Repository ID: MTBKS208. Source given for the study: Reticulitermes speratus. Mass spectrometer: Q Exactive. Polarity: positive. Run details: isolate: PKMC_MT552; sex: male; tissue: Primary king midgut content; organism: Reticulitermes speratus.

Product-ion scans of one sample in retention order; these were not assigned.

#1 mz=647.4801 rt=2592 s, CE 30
{66.9437, 842};{93.9922, 967};{114.8584, 999};{256.0370, 953}

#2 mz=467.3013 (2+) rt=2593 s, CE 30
{73.0291, 83};{80.0554, 101};{84.5172, 51};{87.0446, 79};{89.0607, 959};{90.0636, 76};{91.5907, 120};{91.5957, 87};{102.0681, 187};{124.0810, 102};{133.0863, 999};{149.1176, 187};{155.1002, 102};{177.1125, 397};{177.7698, 64};{199.1267, 77};{221.1389, 143};{283.1754, 65};{366.6001, 62};{653.8240, 82};{688.5387, 73}

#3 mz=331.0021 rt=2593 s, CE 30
{98.9848, 999};{159.0422, 161};{176.9892, 80};{216.8364, 40}

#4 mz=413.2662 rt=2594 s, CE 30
{50.9597, 89};{119.8780, 105};{162.1980, 107};{186.9347, 140};{226.9675, 360};{251.0033, 868};{269.0137, 999};{303.3218, 109};{311.0598, 719};{330.1970, 123};{413.2660, 210}

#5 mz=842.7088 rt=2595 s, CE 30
{67.0551, 467};{91.1145, 625};{95.0863, 808};{109.1015, 999};{235.7709, 502};{288.2360, 540};{412.9147, 661};{494.0579, 661}

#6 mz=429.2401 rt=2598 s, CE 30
{60.8920, 535};{75.8773, 579};{120.8472, 599};{137.1211, 790};{285.8331, 819};{327.0785, 999};{413.8451, 910}

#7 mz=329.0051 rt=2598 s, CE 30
{98.9847, 999};{159.0423, 149};{174.9928, 88};{176.9897, 43};{184.9694, 74};{227.0166, 44}

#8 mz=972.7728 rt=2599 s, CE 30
{69.0711, 356};{81.0706, 425};{95.0863, 449};{97.1021, 328};{102.0719, 224};{109.1017, 999};{123.0628, 202};{126.9180, 265};{173.1171, 369};{271.1540, 260};{467.3742, 754};{472.1461, 255};{547.6858, 277};{814.9290, 321}

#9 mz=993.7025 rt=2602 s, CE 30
{80.8706, 656};{109.8755, 698};{197.0210, 980};{757.4642, 910};{832.0388, 963};{984.0647, 999}

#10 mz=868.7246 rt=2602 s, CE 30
{67.0552, 395};{71.0861, 261};{81.0705, 842};{83.0862, 456};{109.1019, 999};{142.1609, 299};{279.2615, 369};{299.7384, 275};{543.0352, 285}

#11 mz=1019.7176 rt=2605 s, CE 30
{91.5950, 999};{175.2694, 624};{175.2868, 495};{299.1759, 702};{618.4541, 730};{887.5916, 637}

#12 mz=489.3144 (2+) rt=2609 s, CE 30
{68.2358, 63};{69.3562, 63};{77.6489, 60};{80.0554, 88};{87.0448, 210};{89.0607, 999};{91.5915, 296};{110.8608, 64};{124.0817, 126};{133.0863, 819};{177.1125, 314};{226.9079, 73};{327.2529, 129};{465.6449, 82};{615.7836, 88};{725.7540, 85}

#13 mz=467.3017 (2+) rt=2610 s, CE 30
{71.2212, 68};{73.0291, 97};{73.0654, 58};{87.0448, 226};{87.5806, 70};{89.0606, 951};{91.5900, 137};{91.5957, 129};{102.0686, 81};{124.0815, 149};{133.0862, 999};{146.0957, 82};{149.1177, 146};{177.1128, 283};{209.6122, 67};{602.0084, 77};{682.2430, 78};{787.2391, 85}

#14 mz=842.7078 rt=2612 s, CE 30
{71.0862, 856};{81.0705, 999};{95.0860, 662};{109.1025, 679};{191.8707, 514};{214.9952, 734};{224.0988, 614};{281.2016, 582}

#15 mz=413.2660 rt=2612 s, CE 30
{78.0397, 80};{94.0520, 82};{226.9668, 179};{251.0034, 659};{269.0139, 999};{274.3370, 88};{301.1396, 95};{311.0609, 670};{339.3158, 97};{364.8242, 95}

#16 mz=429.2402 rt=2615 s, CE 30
{77.9450, 588};{82.8712, 535};{89.9123, 588};{90.9773, 999};{112.0814, 713};{122.9019, 629};{128.9283, 620};{281.9600, 729};{317.2650, 644};{327.0767, 910}

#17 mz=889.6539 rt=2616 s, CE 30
{62.4174, 98};{69.4826, 98};{85.1424, 106};{91.5928, 999};{94.6492, 117};{159.5513, 114};{200.2002, 113};{570.4704, 124};{735.7233, 137}

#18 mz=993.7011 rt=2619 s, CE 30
{81.0835, 574};{148.9068, 608};{197.0217, 999};{241.0641, 615};{409.2766, 581};{437.1664, 680};{574.4270, 652};{613.2736, 704};{754.7796, 654}

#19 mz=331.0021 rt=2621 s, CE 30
{98.9848, 999};{159.0421, 152};{176.9892, 104}

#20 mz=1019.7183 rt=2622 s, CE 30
{119.1430, 661};{150.1156, 859};{216.1991, 790};{389.2878, 749};{405.3990, 781};{521.9027, 816};{639.6846, 999};{760.1362, 825}

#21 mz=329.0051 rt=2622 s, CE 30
{98.9848, 999};{159.0425, 130};{174.9923, 56};{184.9698, 90};{227.0164, 47}

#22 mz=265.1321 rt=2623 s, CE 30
{59.0501, 46};{84.9605, 999};{97.0082, 236};{102.9708, 159};{120.9812, 53};{127.0732, 188};{139.0554, 117};{139.0728, 227};{145.0177, 227};{149.0237, 73};{163.0282, 638};{181.0384, 112};{181.1024, 45};{205.0753, 313};{223.0864, 71}

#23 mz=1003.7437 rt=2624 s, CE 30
{85.9837, 856};{122.1602, 871};{155.9552, 931};{190.0909, 951};{190.1110, 935};{296.7870, 999};{398.9313, 957}

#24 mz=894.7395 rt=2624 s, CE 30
{67.0549, 475};{81.0710, 401};{109.1020, 999};{359.1732, 352};{400.2667, 403};{471.9352, 397}

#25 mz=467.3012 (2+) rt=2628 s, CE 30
{68.1593, 42};{83.4553, 48};{87.0449, 80};{89.0605, 999};{91.5895, 154};{91.5959, 223};{102.0681, 127};{124.0809, 100};{133.0862, 718};{149.1175, 110};{151.7325, 52};{177.1124, 251};{178.7560, 53};{221.1391, 123};{246.7414, 53};{249.6226, 63};{708.8469, 81};{738.8282, 63};{760.3849, 65};{807.6196, 65};{884.0676, 67}

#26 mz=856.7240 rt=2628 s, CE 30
{61.9649, 368};{71.0859, 329};{72.0670, 472};{79.9565, 397};{81.0708, 671};{95.0862, 781};{97.1015, 408};{109.1016, 999};{150.9889, 362};{225.1368, 485};{509.4581, 721};{523.0624, 406}

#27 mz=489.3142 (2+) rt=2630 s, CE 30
{73.0293, 116};{78.5734, 65};{80.0553, 142};{87.0449, 243};{89.0605, 999};{91.5931, 343};{102.0681, 105};{131.0699, 72};{133.0863, 904};{139.9171, 84};{148.0762, 76};{149.1178, 180};{155.0993, 83};{171.4682, 80};{177.1129, 172};{208.2946, 78};{221.1375, 69};{236.4007, 75};{327.2534, 94}

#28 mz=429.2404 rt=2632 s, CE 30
{56.0291, 708};{147.8723, 854};{327.0797, 999};{340.9681, 839};{351.2065, 839};{379.4431, 735}

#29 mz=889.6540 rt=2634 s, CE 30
{83.8877, 606};{190.0866, 670};{202.8394, 726};{314.0069, 796};{401.3344, 803};{511.5888, 999};{651.1454, 941};{715.2286, 785};{786.2898, 759};{865.7330, 943}

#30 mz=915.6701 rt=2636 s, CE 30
{66.2273, 116};{74.0227, 121};{91.5918, 999};{95.6009, 126};{120.6985, 128};{191.5735, 140};{281.5091, 163};{313.7949, 144}

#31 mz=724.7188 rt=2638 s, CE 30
{53.0814, 156};{60.0453, 999};{83.0863, 170};{95.0861, 237};{96.8765, 218};{320.3313, 250};{327.7194, 202};{328.3210, 247};{338.3428, 310};{395.8537, 216}

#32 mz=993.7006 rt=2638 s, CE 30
{189.7887, 999};{256.0883, 832};{313.1888, 800};{716.1491, 998}

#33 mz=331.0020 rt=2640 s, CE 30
{98.9848, 999};{159.0421, 160};{176.9900, 101};{223.0640, 45}

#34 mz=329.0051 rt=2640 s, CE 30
{98.9848, 999};{159.0421, 187};{174.9924, 76};{176.9901, 44};{184.9696, 69}

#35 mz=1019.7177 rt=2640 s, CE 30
{102.0511, 843};{354.7729, 859};{638.0158, 910};{729.8593, 999}

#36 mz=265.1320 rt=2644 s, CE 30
{59.0499, 58};{78.9976, 56};{84.9605, 999};{97.0082, 317};{102.9708, 205};{120.9812, 50};{127.0732, 254};{139.0552, 144};{139.0731, 217};{145.0173, 292};{149.0233, 87};{163.0281, 790};{164.0316, 49};{181.0390, 126};{181.1019, 51};{205.0751, 335};{223.0856, 68};{265.1318, 60}

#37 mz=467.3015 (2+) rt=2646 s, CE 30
{73.0289, 109};{80.0551, 165};{81.0623, 59};{87.0447, 131};{89.0605, 999};{102.0681, 102};{107.0708, 79};{112.9266, 55};{122.3063, 56};{124.0810, 65};{131.0707, 75};{133.0863, 860};{134.0900, 78};{149.1179, 92};{155.0993, 92};{177.1126, 423};{200.5422, 60};{216.1499, 63};{221.3894, 61};{283.1736, 72};{345.8642, 61};{512.4827, 65}

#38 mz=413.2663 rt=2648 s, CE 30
{50.0511, 83};{81.0273, 83};{154.1996, 119};{226.9675, 249};{251.0033, 651};{255.1113, 111};{269.0140, 999};{301.1409, 114};{311.0612, 874};{413.2670, 179}

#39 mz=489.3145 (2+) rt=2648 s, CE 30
{72.4048, 77};{73.0292, 136};{87.0448, 181};{89.0606, 999};{91.5915, 313};{92.7444, 71};{114.8570, 82};{115.8761, 76};{123.8107, 72};{133.0863, 772};{145.0581, 77};{149.1176, 172};{149.3968, 76};{150.9906, 80};{155.0981, 89};{177.1129, 236};{182.7273, 80};{261.0158, 78};{327.2514, 130};{327.6529, 81};{342.7987, 79};{460.3099, 84};{493.0741, 84};{573.8301, 79};{767.2825, 80};{945.0766, 81}

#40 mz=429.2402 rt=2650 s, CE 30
{75.1011, 312};{90.9768, 518};{225.0534, 434};{235.1686, 418};{280.2119, 417};{327.0776, 999}
